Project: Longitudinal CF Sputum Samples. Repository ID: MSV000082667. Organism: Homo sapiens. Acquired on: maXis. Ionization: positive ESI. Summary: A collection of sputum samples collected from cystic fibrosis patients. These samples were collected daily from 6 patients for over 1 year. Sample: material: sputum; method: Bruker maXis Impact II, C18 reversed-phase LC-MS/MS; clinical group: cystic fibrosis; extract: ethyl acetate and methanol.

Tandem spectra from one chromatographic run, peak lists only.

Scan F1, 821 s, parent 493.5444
242.2873 [1]
269.2930 [3]
270.3058 [1]
477.8439 [1]
491.5128 [1]
493.5451 [100]

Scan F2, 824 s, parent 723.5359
101.0968 [19]
117.0880 [97]
157.1198 [17]
175.1331 [39]
176.1340 [21]
233.1733 [53]
244.1687 [22]
270.7019 [19]
299.7298 [29]
329.2410 [17]
605.5455 [47]
685.4403 [30]
715.0220 [27]
715.2095 [17]
715.5258 [19]
717.5117 [20]
719.6445 [17]
720.5006 [18]
720.6365 [26]
720.8796 [18]
721.6357 [19]
723.5407 [100]

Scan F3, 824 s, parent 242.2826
85.1027 [100]
107.0532 [87]
158.1085 [56]
180.0690 [50]
181.1258 [75]
185.0819 [59]
197.9885 [66]
199.2228 [69]
200.2364 [34]
225.1114 [72]

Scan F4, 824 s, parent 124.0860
83.0572 [1]
124.0860 [100]

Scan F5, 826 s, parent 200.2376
143.1050 [4]
160.0567 [4]
162.1161 [3]
163.1498 [5]
170.0436 [7]
177.9529 [11]
182.1191 [6]
191.0050 [5]
200.2379 [100]

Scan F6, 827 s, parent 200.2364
115.9750 [4]
135.9884 [4]
137.9661 [7]
160.0827 [6]
165.0589 [5]
182.1185 [4]
183.0820 [4]
198.0886 [4]
200.2363 [100]

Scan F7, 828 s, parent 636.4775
99.0792 [22]
117.0900 [100]
166.1295 [13]
175.1339 [41]
233.1737 [49]
244.1586 [18]
270.7067 [40]
271.2104 [15]
273.1907 [14]
291.2141 [23]
327.3438 [12]
328.7484 [21]
331.2351 [19]
337.7559 [14]
349.2606 [13]
387.7929 [14]
628.9663 [13]
633.5905 [24]
634.4426 [16]
634.5872 [31]
634.6382 [13]
636.4797 [31]

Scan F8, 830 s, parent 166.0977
83.9841 [5]
109.0644 [9]
123.0757 [15]
124.0790 [30]
125.0808 [21]
126.0168 [11]
146.0768 [10]
152.0914 [8]
166.0991 [100]

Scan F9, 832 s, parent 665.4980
99.0804 [13]
117.0889 [82]
175.1330 [77]
215.1458 [15]
233.1740 [100]
234.1740 [13]
270.7131 [15]
291.2152 [18]
299.7280 [12]
328.7524 [15]
331.7271 [14]
357.7759 [13]
656.8209 [17]
657.1602 [23]
657.4796 [13]
658.8159 [18]
659.1448 [18]
659.4931 [14]
662.6111 [14]
662.8223 [15]
663.4634 [21]
665.4944 [17]

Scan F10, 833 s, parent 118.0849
116.9707 [22]
117.0676 [5]
117.9604 [12]
117.9829 [12]
118.0854 [100]

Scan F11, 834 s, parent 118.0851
116.9703 [24]
117.0542 [18]
117.9474 [6]
117.9802 [23]
118.0118 [7]
118.0847 [100]
118.1204 [7]

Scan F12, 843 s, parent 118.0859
116.9710 [19]
117.0635 [10]
117.9675 [5]
118.0848 [100]
118.1271 [17]

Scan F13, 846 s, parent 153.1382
96.0796 [5]
118.9826 [5]
124.1008 [6]
153.1366 [100]

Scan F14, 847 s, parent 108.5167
99.5102 [100]
99.6396 [96]
99.6568 [64]
99.9964 [88]

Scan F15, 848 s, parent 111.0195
88.0002 [100]
93.0406 [92]
97.0075 [81]
99.0040 [92]

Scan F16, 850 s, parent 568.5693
89.0578 [7]
215.1427 [7]
233.1655 [6]
238.1195 [6]
262.2056 [5]
278.3036 [6]
282.2783 [57]
283.2629 [14]
284.2961 [22]
299.3142 [8]
309.3289 [7]
310.3090 [27]
311.2945 [10]
311.3183 [9]
312.3191 [17]
478.6735 [5]
548.5768 [5]
565.5588 [66]
565.6102 [33]
566.5637 [69]
566.6157 [24]
568.5698 [100]

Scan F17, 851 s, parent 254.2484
83.0803 [14]
97.0961 [14]
132.0731 [10]
137.0564 [11]
153.0903 [17]
163.0776 [7]
177.1658 [11]
193.1911 [6]
212.2336 [45]
219.1268 [7]
236.0818 [13]
237.1308 [5]
239.1420 [18]
239.1647 [8]
254.2497 [100]

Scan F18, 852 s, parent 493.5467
124.0874 [1]
242.2878 [1]
269.2978 [4]
270.3095 [2]
487.3264 [1]
490.3564 [1]
490.5452 [1]
493.5460 [100]

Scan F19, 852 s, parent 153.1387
111.0668 [8]
124.0881 [8]
137.0811 [10]
153.1372 [100]

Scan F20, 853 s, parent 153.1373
110.0669 [5]
126.0597 [3]
135.1013 [8]
136.1088 [6]
153.1381 [100]

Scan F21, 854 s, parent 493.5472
85.1020 [1]
212.0208 [1]
244.1649 [1]
269.2937 [4]
270.3095 [2]
493.5453 [100]

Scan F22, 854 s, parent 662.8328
81.0325 [17]
87.0440 [22]
108.0850 [26]
117.0876 [57]
175.1316 [100]
186.1247 [25]
233.1768 [68]
234.1778 [22]
242.1899 [19]
244.1665 [27]
304.2240 [18]
316.2401 [18]
331.2272 [21]
349.2575 [24]
447.2917 [32]
495.2666 [18]
505.3325 [36]
621.4318 [23]
656.9891 [19]
658.4813 [21]
658.8109 [38]
659.4717 [18]

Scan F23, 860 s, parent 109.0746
87.9998 [9]
106.0102 [15]
109.0773 [100]

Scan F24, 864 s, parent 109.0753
107.9659 [16]
108.0472 [9]
108.0752 [18]
109.0498 [15]
109.0749 [100]
109.1002 [7]

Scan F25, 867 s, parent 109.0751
80.9398 [5]
109.0757 [100]

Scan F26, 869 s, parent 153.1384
110.0715 [13]
111.0718 [10]
118.0651 [6]
124.0846 [14]
127.0861 [10]
137.0890 [6]
153.1386 [100]

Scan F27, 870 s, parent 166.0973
83.0575 [5]
84.0478 [5]
84.0590 [5]
123.0538 [5]
124.0843 [20]
125.0761 [13]
126.0761 [6]
139.0634 [4]
140.9607 [8]
142.9538 [4]
148.0849 [6]
149.0487 [5]
149.0952 [6]
149.1378 [6]
150.0749 [5]
166.0989 [100]

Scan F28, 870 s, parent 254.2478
83.0823 [6]
89.0572 [10]
161.0677 [18]
212.0810 [15]
212.1772 [11]
212.2419 [52]
217.9465 [6]
218.7605 [9]
219.0852 [10]
227.0947 [8]
254.2471 [100]

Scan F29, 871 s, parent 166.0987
83.0579 [5]
107.0586 [14]
123.0904 [6]
124.0864 [24]
125.0825 [9]
126.1021 [6]
135.0721 [5]
136.0964 [6]
138.0850 [8]
149.0637 [8]
149.0889 [5]
166.0948 [100]

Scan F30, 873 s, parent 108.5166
98.5117 [100]

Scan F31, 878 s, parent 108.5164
82.0649 [32]
87.0029 [100]
88.0042 [47]
98.9473 [51]
106.0091 [42]

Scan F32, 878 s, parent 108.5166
77.0015 [49]
87.0035 [100]
96.0092 [38]
98.0116 [92]
98.9496 [75]
106.0246 [47]

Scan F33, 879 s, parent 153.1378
83.0623 [4]
85.9432 [3]
90.9494 [5]
94.0510 [2]
111.0619 [3]
112.0833 [3]
113.0708 [5]
115.9623 [2]
123.0896 [3]
130.9738 [3]
134.0590 [4]
135.0635 [3]
136.0402 [4]
137.0640 [5]
137.0956 [4]
143.9982 [3]
150.1232 [2]
153.1392 [100]

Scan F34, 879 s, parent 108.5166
86.0071 [12]
87.0029 [46]
87.0206 [19]
89.0077 [20]
95.0060 [10]
96.0086 [83]
97.0130 [18]
98.0131 [100]
98.9498 [30]

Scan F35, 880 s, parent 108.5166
86.0011 [9]
87.0035 [94]
87.0237 [12]
96.0100 [100]
97.0091 [28]
98.0118 [33]
101.0836 [5]
106.0137 [17]

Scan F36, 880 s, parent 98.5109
87.0034 [39]
88.0037 [30]
89.0026 [6]
96.0091 [37]
97.0089 [100]

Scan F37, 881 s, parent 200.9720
114.9553 [7]
116.9711 [8]
130.9694 [9]
132.9597 [14]
137.9634 [11]
155.9745 [30]
156.9873 [7]
159.1011 [6]
159.9401 [8]
159.9671 [6]
161.9708 [6]
172.9691 [6]
173.9819 [7]
177.9534 [24]
177.9710 [15]
178.0310 [7]
178.9581 [7]
178.9860 [6]
182.9578 [10]
183.0961 [7]
196.9704 [12]
200.9700 [100]

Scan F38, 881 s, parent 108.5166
77.9987 [6]
86.0052 [11]
87.0028 [100]
95.0107 [13]
96.0082 [70]
97.0076 [9]
98.0130 [23]
99.0124 [5]
100.0137 [4]
104.0353 [5]
105.0146 [8]
106.0154 [10]

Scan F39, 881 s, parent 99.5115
87.0031 [39]
88.0033 [32]
89.0024 [10]
96.0081 [41]
97.0084 [100]
98.0063 [22]

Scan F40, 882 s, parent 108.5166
77.9951 [5]
86.0065 [14]
87.0033 [100]
90.9461 [4]
95.0108 [18]
96.0089 [67]
97.0081 [7]
98.0136 [11]
105.0140 [10]

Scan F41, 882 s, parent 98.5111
77.9973 [6]
83.9980 [4]
86.0059 [7]
87.0034 [97]
88.0028 [20]
90.9452 [5]
96.0085 [100]
97.0088 [52]

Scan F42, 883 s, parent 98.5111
77.9975 [4]
86.0043 [6]
87.0035 [86]
88.0040 [8]
95.0103 [4]
96.0079 [100]
97.0088 [31]

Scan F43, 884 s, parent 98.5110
77.9979 [8]
86.0059 [5]
87.0034 [90]
88.0052 [5]
90.9454 [4]
95.0114 [5]
96.0082 [100]
97.0088 [15]

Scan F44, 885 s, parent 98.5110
77.9994 [4]
86.0063 [9]
87.0033 [92]
95.0105 [5]
96.0085 [100]
97.0087 [16]

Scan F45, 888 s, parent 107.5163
76.9988 [55]
85.0063 [23]
86.0057 [85]
90.9479 [16]
94.9869 [16]
95.0119 [100]
96.0079 [54]
96.9999 [33]
98.0175 [24]
98.9001 [12]
98.9441 [19]
106.0153 [31]

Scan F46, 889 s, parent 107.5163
86.0050 [81]
87.0027 [56]
95.0108 [100]
95.8549 [9]
96.0087 [16]
104.0149 [17]
105.0131 [16]

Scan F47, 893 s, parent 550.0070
95.0100 [5]
115.9567 [18]
115.9899 [7]
133.9690 [16]
134.9610 [6]
158.9264 [9]
245.9435 [6]
247.9307 [6]
274.8039 [5]
337.2110 [6]
342.9202 [6]
466.0807 [6]
483.3747 [5]
501.3756 [5]
515.5056 [8]
517.5380 [5]
519.2098 [6]
525.9924 [10]
526.9931 [100]
527.4913 [16]
527.9613 [6]
538.5020 [13]

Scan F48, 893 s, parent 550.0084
115.9581 [16]
133.9697 [14]
151.9814 [6]
184.9486 [5]
526.9932 [100]
527.4955 [24]
538.5048 [14]

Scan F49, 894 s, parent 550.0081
115.9595 [25]
131.9743 [5]
133.9709 [22]
134.9684 [5]
184.9485 [5]
232.9259 [4]
245.9410 [5]
311.9679 [4]
319.9346 [7]
370.9633 [5]
396.7630 [5]
460.7458 [5]
488.8052 [4]
525.9885 [11]
526.5010 [6]
526.9908 [100]
527.4946 [35]
527.9945 [10]
528.4780 [6]
537.9941 [6]
538.5027 [16]
538.9927 [5]

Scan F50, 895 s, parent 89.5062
78.0001 [7]
79.0160 [6]
87.0038 [100]

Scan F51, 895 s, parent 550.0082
115.9571 [21]
131.9719 [5]
133.9655 [17]
134.9732 [4]
151.9795 [7]
184.9505 [6]
247.9285 [6]
249.0140 [4]
268.9584 [5]
432.9665 [4]
455.9347 [4]
505.7890 [4]
525.9915 [10]
526.9948 [100]
527.2181 [5]
527.2413 [6]
527.4939 [32]
527.9768 [6]
538.4954 [21]
538.9712 [4]
539.0042 [4]
545.9537 [5]

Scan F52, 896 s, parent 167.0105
82.0243 [6]
84.9589 [99]
102.9680 [21]
104.9628 [7]
105.0291 [7]
113.9693 [8]
120.9573 [10]
120.9805 [6]
124.9690 [11]
125.9880 [12]
126.9717 [36]
137.9831 [12]
138.9953 [8]
142.9762 [7]
143.9952 [100]
144.9783 [12]
145.0044 [6]
146.0000 [9]
151.0941 [7]
159.9684 [8]
162.0065 [44]
164.0476 [8]

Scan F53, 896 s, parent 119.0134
77.9316 [19]
84.9626 [19]
85.9465 [19]
90.9016 [15]
90.9478 [18]
96.0096 [68]
99.9477 [15]
105.0232 [28]
106.0027 [25]
108.0164 [100]
108.9551 [23]
112.9526 [17]
113.9586 [20]
115.0008 [29]
117.0213 [19]
119.0121 [21]

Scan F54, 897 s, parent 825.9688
246.8881 [5]
259.9564 [7]
261.9091 [7]
263.9001 [20]
299.9295 [7]
319.9318 [5]
335.9087 [6]
355.9153 [6]
357.9061 [15]
359.9033 [5]
412.9315 [5]
449.9206 [11]
469.9029 [7]
565.9686 [9]
578.0120 [5]
581.8952 [7]
581.9259 [12]
693.9399 [29]
694.9537 [11]
711.9443 [10]
822.0217 [9]
825.9661 [100]

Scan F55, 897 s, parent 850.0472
185.9519 [13]
234.9664 [17]
248.9298 [22]
319.9197 [18]
319.9461 [15]
339.9500 [16]
359.9406 [27]
420.0074 [18]
451.9503 [25]
493.2182 [15]
523.9539 [14]
543.9830 [16]
548.2211 [14]
563.9672 [17]
593.6338 [12]
602.6187 [12]
655.9545 [13]
672.5243 [13]
694.0015 [24]
808.0017 [100]
809.0183 [26]
850.0599 [53]

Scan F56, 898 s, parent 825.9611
164.9217 [4]
185.9275 [4]
254.9261 [4]
263.8964 [6]
321.9309 [7]
327.9832 [4]
337.9007 [12]
339.8982 [4]
365.8336 [5]
368.9052 [4]
378.8237 [4]
420.9051 [5]
447.8924 [4]
449.9179 [7]
450.9081 [4]
470.9174 [4]
579.9515 [6]
581.9292 [15]
677.9689 [7]
693.9467 [11]
823.8337 [4]
825.9709 [100]

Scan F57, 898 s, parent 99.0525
74.9322 [5]
86.0069 [5]
87.0047 [100]
88.0045 [13]
88.9949 [5]
90.9467 [19]
95.0089 [4]
96.0085 [66]
97.0084 [9]
99.0539 [4]

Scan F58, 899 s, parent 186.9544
84.9599 [17]
88.9512 [13]
97.9691 [15]
114.9649 [13]
116.9723 [34]
117.9790 [17]
118.9419 [31]
119.9462 [20]
123.9434 [28]
124.9629 [24]
125.9607 [14]
135.9456 [39]
143.9630 [22]
146.9593 [25]
153.9556 [35]
159.9710 [18]
161.9427 [30]
163.9401 [100]
179.9561 [37]
180.0318 [18]
181.9504 [60]
184.9739 [15]

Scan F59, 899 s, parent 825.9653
207.1112 [5]
245.8918 [6]
261.9891 [6]
263.9002 [9]
265.9022 [7]
305.9184 [6]
333.9745 [7]
335.9448 [6]
337.8999 [10]
355.9088 [7]
357.9101 [9]
451.9097 [7]
467.9217 [6]
469.9207 [6]
470.9099 [6]
471.9161 [12]
581.8784 [6]
581.9328 [23]
601.9827 [8]
677.9756 [12]
693.9321 [14]
825.9627 [100]

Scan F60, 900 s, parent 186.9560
105.9423 [11]
114.9680 [22]
116.9476 [10]
117.9226 [11]
117.9444 [13]
117.9800 [24]
118.9413 [40]
123.9440 [22]
124.9607 [8]
127.9778 [21]
135.9485 [14]
136.9499 [16]
139.9610 [10]
139.9749 [9]
144.9854 [9]
145.9398 [9]
153.8874 [10]
153.9541 [19]
159.9663 [20]
161.9818 [19]
163.9390 [51]
181.9499 [100]

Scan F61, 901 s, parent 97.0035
77.9989 [14]
86.0052 [9]
87.0034 [100]
90.9461 [15]

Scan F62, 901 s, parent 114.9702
90.0012 [9]
90.9479 [100]
99.0451 [8]
100.9434 [22]
108.9583 [17]
109.0115 [11]
109.9422 [5]
